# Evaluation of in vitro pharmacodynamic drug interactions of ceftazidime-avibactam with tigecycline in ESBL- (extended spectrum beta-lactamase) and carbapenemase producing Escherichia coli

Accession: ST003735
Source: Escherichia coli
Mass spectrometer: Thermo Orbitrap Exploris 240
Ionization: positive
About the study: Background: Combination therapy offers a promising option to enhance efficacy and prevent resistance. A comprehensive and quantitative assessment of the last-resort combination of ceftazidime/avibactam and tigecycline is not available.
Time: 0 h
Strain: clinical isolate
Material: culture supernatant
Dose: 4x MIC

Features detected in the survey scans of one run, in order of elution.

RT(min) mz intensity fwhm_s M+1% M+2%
0.95 270.1921 1.6e6 20 - -
0.95 355.1494 6.4e5 15 - -
0.97 255.1700 3.7e6 7 10 -
0.97 201.1231 1.1e6 20 - -
0.97 321.1804 1.1e6 8 - -
0.97 414.2343 6.3e5 16 - -
0.98 332.2175 5.3e6 19 17 -
0.98 376.1861 4.1e6 7 19 -
0.98 784.5530 2.7e6 4 - -
0.98 485.2599 2.5e6 4 24 -
0.98 584.3279 2.4e6 5 36 43
0.98 261.1228 1.8e6 16 - -
0.98 259.1649 1.7e6 9 - -
0.98 213.1231 1.6e6 19 - -
0.98 340.1863 1.5e6 6 - -
0.98 479.2621 1.3e6 9 - -
0.98 371.2284 1.2e6 17 - -
0.98 360.1581 1.2e6 6 - -
0.98 369.2127 7.6e5 6 - -
0.98 584.3645 7.2e5 6 - -
0.98 406.1966 7.1e5 6 - -
0.98 408.2123 6.7e5 9 - -
0.98 243.1489 6.6e5 11 - -
1.00 683.4687 4.1e6 5 35 -
1.00 659.4692 3.8e6 12 37 -
1.00 586.3801 3.5e6 5 33 -
1.00 782.5368 3.5e6 5 45 -
1.00 471.2444 3.3e6 5 18 -
1.00 382.2097 3.0e6 12 23 -
1.00 376.2225 2.7e6 6 - -
1.00 709.4819 1.9e6 5 36 -
1.00 428.2944 1.5e6 5 - -
1.00 247.1108 1.5e6 14 - -
1.00 780.5208 1.4e6 5 - -
1.00 385.1964 1.4e6 6 - -
1.00 754.5055 1.3e6 7 42 -
1.00 707.4663 1.1e6 5 45 -
1.00 756.5220 1.0e6 5 - -
1.00 770.5377 8.6e5 4 - -
1.00 558.3274 8.1e5 6 - -
1.00 610.3546 8.1e5 10 - -
1.00 449.2730 7.7e5 11 - -
1.00 675.4640 7.6e5 11 - -
1.00 719.4686 7.5e5 4 - -
1.00 345.2511 6.5e5 6 - -
1.01 588.4320 7.2e6 5 32 -
1.01 669.4531 6.1e6 6 38 -
1.01 366.2358 5.7e6 12 19 -
1.01 364.2200 1.7e6 10 23 -
1.01 414.2789 1.7e6 7 - -
1.01 441.2970 1.6e6 6 - -
1.01 588.3415 1.5e6 5 23 -
1.01 505.3015 1.4e6 6 32 -
1.01 380.1941 1.3e6 7 - -
1.01 295.1106 1.3e6 6 - -
1.01 316.1287 1.2e6 7 - -
1.01 572.3103 1.2e6 6 27 -
1.01 620.3639 9.5e5 11 - -
1.01 477.2466 8.4e5 13 - -
1.01 151.1227 8.2e5 18 - -
1.01 172.0966 8.0e5 38 - -
1.01 548.2832 7.2e5 10 - -
1.01 183.1125 7.0e5 24 - -
1.01 201.1595 6.9e5 6 - -
1.01 585.4325 6.4e5 7 - -
1.03 86.0962 7.0e6 38 7 -
1.03 199.1075 5.0e6 20 10 -
1.03 489.2734 4.0e6 6 26 -
1.03 655.4376 3.9e6 8 32 -
1.03 289.1541 3.7e6 7 16 -
1.03 181.0969 3.6e6 23 10 62
1.03 657.4535 3.5e6 13 34 -
1.03 330.2382 3.2e6 8 13 -
1.03 394.2331 2.8e6 11 24 -
1.03 479.2969 1.9e6 17 - -
1.03 461.2728 1.7e6 14 30 -
1.03 246.1825 1.3e6 11 - -
1.03 532.3097 1.3e6 11 - -
1.03 445.3014 1.3e6 6 - -
1.03 366.1784 1.2e6 19 - -
1.03 766.5053 1.1e6 6 39 -
1.03 622.4162 1.1e6 6 - -
1.03 693.4506 1.1e6 6 58 -
1.03 337.2229 1.0e6 12 - -
1.03 313.1542 9.9e5 6 - -
1.03 681.4509 9.0e5 15 53 -
1.03 740.4900 8.4e5 6 - -
1.03 586.4164 8.3e5 6 - -
1.03 574.4169 7.2e5 11 - -
1.03 329.2197 7.2e5 5 - -
1.03 679.4360 6.5e5 8 - -
1.03 300.1549 6.4e5 15 - -
1.03 169.1333 6.2e5 10 - -
1.03 267.0770 6.2e5 32 - -
1.04 326.2070 4.5e6 19 15 12
1.04 360.2124 3.2e6 12 18 -
1.04 560.4008 3.2e6 10 29 -
1.04 318.2018 3.0e6 15 16 -
1.04 350.1740 2.2e6 19 - -
1.04 350.2044 2.1e6 16 - -
1.04 169.0969 7.8e5 21 - -
1.06 242.1860 3.8e6 26 17 -
1.06 643.4377 3.8e6 9 33 -
1.06 631.4378 1.3e6 7 - -
1.06 171.1490 9.9e5 17 - -
1.06 641.4219 7.3e5 9 37 -
1.06 659.4329 6.8e5 6 - -
1.07 314.2070 3.9e6 19 20 -
1.07 199.1438 2.4e6 16 13 -
1.07 336.1914 1.7e6 18 21 -
1.09 338.2045 2.4e6 14 20 -
1.09 354.1784 1.5e6 14 - -
1.09 572.4007 1.3e6 17 32 -
1.09 378.2131 8.6e5 18 - -
1.09 173.1282 6.7e5 18 - -
1.10 263.1423 1.1e6 15 - -
1.13 88.1119 9.8e5 31 - -
1.13 544.3697 9.0e5 14 31 -
1.15 74.0599 9.8e5 95 - -
1.17 166.0860 6.2e6 52 - -
1.17 70.0649 3.9e6 70 5 -
1.18 90.0548 3.4e6 40 - -
1.18 155.0813 2.1e6 20 13 -
1.34 120.0805 1.3e6 11 - -
1.37 226.1547 8.2e5 34 - -
1.40 299.2324 7.1e5 5 - -
1.40 594.3970 6.7e5 28 - -
1.41 332.3306 7.8e6 30 27 -
1.41 304.2994 4.0e6 30 - -
1.41 252.1473 9.9e5 21 - -
1.43 354.2382 1.3e6 5 - -
1.43 347.2324 7.6e5 5 - -
1.44 333.2163 7.0e5 7 - -
1.46 340.2227 6.4e6 5 15 -
1.46 370.2696 4.5e6 6 19 -
1.46 341.2066 7.4e5 5 - -
1.46 378.1784 6.8e5 4 - -
1.47 297.2169 2.4e6 5 14 -
1.49 359.2173 1.6e6 4 - -
1.49 327.1910 1.2e6 6 17 -
1.49 283.2012 8.6e5 5 - -
1.49 400.2802 7.9e5 5 - -
1.49 603.3952 7.6e5 5 40 -
1.49 381.1991 6.4e5 4 - -
1.49 300.2013 6.3e5 5 - -
1.51 301.2118 2.5e6 6 16 -
1.51 305.3027 9.2e5 29 - -
1.51 283.1748 6.3e5 5 - -
1.52 154.0860 5.3e6 16 9 -
1.52 356.2540 4.0e6 5 20 -
1.52 195.1126 2.8e6 5 - -
1.52 282.1808 2.1e6 5 - -
1.52 239.1487 7.7e5 6 - -
1.54 325.1753 2.8e6 5 - -
1.54 467.3222 2.3e6 5 25 -
1.54 365.1855 2.1e6 4 - -
1.54 147.1126 1.4e6 51 - -
1.54 357.2016 1.1e6 5 - -
1.54 313.1543 6.8e5 8 - -
1.55 331.2012 6.8e6 4 21 -
1.55 144.1017 5.2e6 4 - -
1.55 287.1961 4.2e6 5 14 -
1.55 363.2274 3.1e6 4 - -
1.55 453.3066 2.7e6 5 24 -
1.55 311.1597 2.3e6 4 - -
1.55 312.1914 2.0e6 5 18 -
1.55 372.2489 1.6e6 4 - -
1.55 335.1960 1.6e6 4 - -
1.55 349.2117 1.5e6 4 - -
1.55 402.2382 1.4e6 4 - -
1.55 268.1651 1.4e6 4 - -
1.55 397.2117 1.4e6 4 - -
1.55 386.2647 1.4e6 4 - -
1.55 181.1333 1.2e6 5 - -
1.55 362.2067 1.1e6 5 - -
1.55 316.1651 1.0e6 3 35 -
1.55 384.2488 9.8e5 4 - -
1.55 112.1119 9.6e5 4 - -
1.55 269.1856 9.0e5 4 - -
1.55 324.1914 8.1e5 6 - -
1.55 428.2751 7.0e5 4 - -
1.55 313.1754 6.8e5 5 - -
1.55 315.1735 6.6e5 3 - -
1.55 352.2227 6.5e5 4 - -
1.55 317.1854 6.2e5 5 - -
1.57 261.1230 6.2e6 4 16 -
1.57 192.1017 5.9e6 4 - -
1.57 213.1231 5.9e6 4 - -
1.57 243.1701 4.7e6 4 - -
1.57 274.2737 4.3e6 3 - -
1.57 178.0683 2.7e6 3 - -
1.57 323.1420 2.4e6 4 - -
1.57 273.1806 2.2e6 4 15 -
1.57 294.1807 1.8e6 4 - -
1.57 370.2333 1.6e6 5 - -
1.57 239.1387 1.3e6 12 15 -
1.57 177.1384 1.2e6 4 - -
1.57 167.0813 1.1e6 4 - -
1.57 195.1225 1.0e6 9 - -
1.57 376.2223 8.7e5 5 - -
1.57 343.1860 8.6e5 4 - -
1.57 187.1228 8.4e5 3 - -
1.57 272.2581 8.0e5 3 - -
1.57 392.2155 7.9e5 3 - -
1.57 614.4113 7.9e5 3 - -
1.57 277.1542 6.9e5 4 - -
1.57 326.1531 6.8e5 4 - -
1.58 151.1227 6.7e6 5 - -
1.58 230.2475 1.1e6 5 - -
1.58 163.1227 1.1e6 12 - -
1.60 246.2424 3.8e6 5 16 -
1.60 373.1965 1.3e6 6 - -
1.61 243.1488 2.3e6 6 16 -
1.61 171.1125 1.2e6 6 - -
1.61 86.0598 7.9e5 5 - -
1.63 603.3587 2.6e6 4 35 -
1.63 280.1651 1.9e6 6 15 -
1.63 381.1626 1.4e6 5 - -
1.63 106.0497 1.1e6 58 - -
1.63 397.1366 9.9e5 4 - -
1.63 341.1702 7.9e5 6 - -
1.63 588.3959 7.3e5 4 - -
1.63 686.3964 6.6e5 7 - -
1.64 271.1648 4.9e6 5 15 -
1.64 515.3430 2.8e6 4 - -
1.64 359.2171 1.7e6 5 - -
1.66 257.1492 6.6e6 6 11 -
1.66 243.1700 3.4e6 6 - -
1.66 358.2331 2.8e6 5 - -
1.66 329.2066 2.7e6 5 - -
1.66 501.3274 2.1e6 6 - -
1.66 279.1318 1.1e6 5 - -
1.66 169.0969 1.1e6 7 - -
1.66 434.2643 8.5e5 3 - -
1.66 297.1804 7.6e5 4 - -
1.66 598.3800 6.6e5 4 - -
1.66 140.0704 6.6e5 5 - -
1.66 219.1125 6.2e5 4 - -
1.68 552.3382 6.1e6 3 - -
1.68 315.1909 4.6e6 4 - -
1.68 414.2592 4.3e6 4 23 -
1.68 345.2015 4.0e6 4 - -
1.68 420.2487 2.4e6 5 - -
1.68 416.2385 2.1e6 6 - -
1.68 402.2381 1.8e6 3 - -
1.68 363.1908 1.6e6 4 - -
1.68 411.2597 1.5e6 6 - -
1.68 285.1804 1.2e6 3 - -
1.68 228.1227 1.0e6 5 - -
1.68 283.1647 1.0e6 4 - -
1.68 273.1267 8.9e5 6 - -
1.68 406.2332 8.9e5 4 - -
1.68 412.2436 8.7e5 6 - -
1.68 589.3793 8.4e5 5 - -
1.69 215.1387 7.8e6 9 - -
1.69 197.1282 6.5e6 5 14 -
1.69 291.1334 6.1e6 4 - -
1.69 685.4003 5.9e6 3 - -
1.69 334.1757 5.8e6 3 - -
1.69 225.1231 5.7e6 4 - -
1.69 344.2174 5.6e6 5 18 -
1.69 484.2647 5.6e6 3 - -
1.69 324.1913 5.4e6 4 - -
1.69 355.1647 5.0e6 4 - -
1.69 123.0550 4.8e6 4 - -
1.69 72.0806 4.7e6 52 - -
1.69 261.0900 4.4e6 3 - -
1.69 618.3122 4.3e6 3 - -
1.69 390.2018 4.0e6 4 - -
1.69 669.3804 3.8e6 3 - -
1.69 343.1861 3.8e6 4 - -
1.69 457.2648 3.2e6 3 - -
1.69 158.1173 3.0e6 4 - -
1.69 301.1753 3.0e6 4 - -
1.69 338.2069 2.9e6 4 - -
1.69 305.1487 2.9e6 5 - -
1.69 598.3434 2.8e6 3 - -
1.69 293.1487 2.6e6 5 19 -
1.69 400.2437 2.6e6 3 - -
1.69 424.2437 2.6e6 5 - -
1.69 468.2335 2.6e6 4 - -
1.69 402.2230 2.5e6 4 - -
1.69 600.3954 2.5e6 5 35 -
1.69 326.1705 2.5e6 4 - -
1.69 602.2842 2.4e6 3 - -
1.69 172.0966 2.2e6 4 - -
1.69 330.2019 2.2e6 5 - -
1.69 370.1967 2.1e6 4 - -
1.69 570.3488 2.1e6 5 - -
1.69 349.1754 2.1e6 3 - -
1.69 377.1702 2.0e6 4 - -
1.69 596.3640 2.0e6 3 - -
1.69 288.1914 2.0e6 6 - -
1.69 365.1702 2.0e6 4 - -
1.69 337.1753 1.8e6 4 - -
1.69 371.2284 1.8e6 4 - -
1.69 413.2389 1.7e6 3 - -
1.69 372.2123 1.7e6 5 - -
1.69 346.1758 1.7e6 4 - -
1.69 208.0966 1.7e6 4 - -
1.69 323.1597 1.6e6 4 - -
1.69 287.1597 1.6e6 5 - -
1.69 335.1595 1.6e6 3 - -
1.69 379.1857 1.6e6 6 - -
1.69 137.1070 1.5e6 9 - -
1.69 556.3327 1.5e6 4 - -
1.69 167.0812 1.4e6 4 - -
1.69 313.1753 1.4e6 4 - -
1.69 364.1838 1.4e6 6 - -
1.69 343.1991 1.2e6 3 - -
1.69 157.0968 1.2e6 3 - -
1.69 329.1702 1.2e6 19 - -
1.69 372.1911 1.2e6 3 - -
1.69 325.1753 1.2e6 4 - -
1.69 254.1496 1.1e6 5 - -
1.69 404.2173 1.1e6 3 - -
1.69 322.1758 1.1e6 4 - -
1.69 182.0809 1.1e6 9 - -
1.69 197.0918 1.1e6 6 - -
1.69 296.1964 1.0e6 3 - -
1.69 323.1960 9.5e5 6 - -
1.69 385.2439 9.4e5 4 - -
1.69 298.1757 9.2e5 6 - -
1.69 388.2073 8.8e5 13 - -
1.69 367.1857 8.3e5 10 - -
1.69 249.1229 8.1e5 6 - -
1.69 380.1577 8.1e5 6 - -
1.69 478.2537 7.9e5 5 - -
1.69 84.0433 7.5e5 6 - -
1.69 223.1074 7.5e5 3 - -
1.69 450.2228 7.4e5 3 - -
1.69 464.2381 7.1e5 6 - -
1.69 634.3797 7.0e5 6 - -
1.69 256.1653 6.8e5 8 - -
1.69 299.1596 6.8e5 6 - -
1.69 384.2125 6.5e5 3 - -
1.69 397.2439 6.5e5 6 - -
1.69 269.1491 6.2e5 6 - -
1.71 247.1107 6.3e6 4 - -
1.71 620.3641 4.9e6 4 39 -
1.71 328.1863 4.9e6 6 - -
1.71 211.1075 4.3e6 6 - -
1.71 229.1180 3.3e6 7 - -
1.71 201.1231 3.2e6 4 - -
1.71 183.1125 2.8e6 4 - -
1.71 669.4168 2.6e6 5 40 -
1.71 572.3645 2.4e6 6 30 -
1.71 242.1497 2.4e6 5 - -
1.71 683.4323 2.2e6 5 29 -
1.71 685.4482 2.2e6 5 - -
1.71 443.3225 2.2e6 4 - -
1.71 60.0442 1.9e6 17 - -
1.71 699.4634 1.8e6 5 - -
1.71 228.1340 1.8e6 6 - -
1.71 126.0547 1.8e6 5 - -
1.71 570.3121 1.7e6 4 - -
1.71 618.3512 1.6e6 4 - -
1.71 215.1751 1.5e6 3 - -
1.71 408.2124 1.5e6 8 - -
1.71 455.3221 1.5e6 4 - -
1.71 657.4171 1.3e6 4 - -
1.71 235.1074 1.3e6 3 - -
1.71 187.1074 1.0e6 6 - -
1.71 310.2122 9.6e5 5 - -
1.71 592.3443 9.1e5 5 - -
1.71 231.1124 9.1e5 6 - -
1.71 443.2493 8.9e5 31 - -
1.71 233.0952 8.8e5 6 - -
1.71 337.2229 8.1e5 15 - -
1.71 228.4165 7.7e5 20 - -
1.71 240.1340 6.2e5 7 - -
1.72 412.2226 6.5e6 4 25 -
1.72 552.3745 2.0e6 6 - -
1.72 276.1338 1.7e6 3 - -
1.72 482.2964 1.5e6 5 - -
1.72 475.2568 1.3e6 6 - -
1.72 189.1020 1.1e6 4 - -
1.72 630.4058 6.4e5 6 - -
1.74 185.0918 7.4e6 4 - -
1.74 227.1024 5.4e6 6 12 -
1.74 130.0496 1.7e6 162 - -
1.74 195.1125 1.6e6 28 - -
1.74 171.1489 1.4e6 24 - -
1.74 650.3748 1.0e6 6 41 -
1.74 303.1547 1.0e6 4 - -
1.74 169.1333 8.5e5 5 - -
1.75 406.1969 5.1e6 7 23 -
1.75 382.1393 4.9e6 6 23 -
1.75 209.0918 3.5e6 6 11 -
1.75 245.1939 1.7e6 22 - -
1.75 364.1287 1.5e6 5 - -
1.75 784.5529 1.5e6 20 - -
1.75 469.2282 7.0e5 5 - -
1.77 220.1177 1.6e6 7 - -
1.77 245.1770 1.4e6 7 - -
1.77 263.1497 7.1e5 6 - -
1.78 150.0581 3.7e6 101 8 -
1.78 560.4007 2.0e6 14 34 -
1.78 768.5213 1.8e6 14 56 -
1.78 330.2382 1.7e6 19 - -
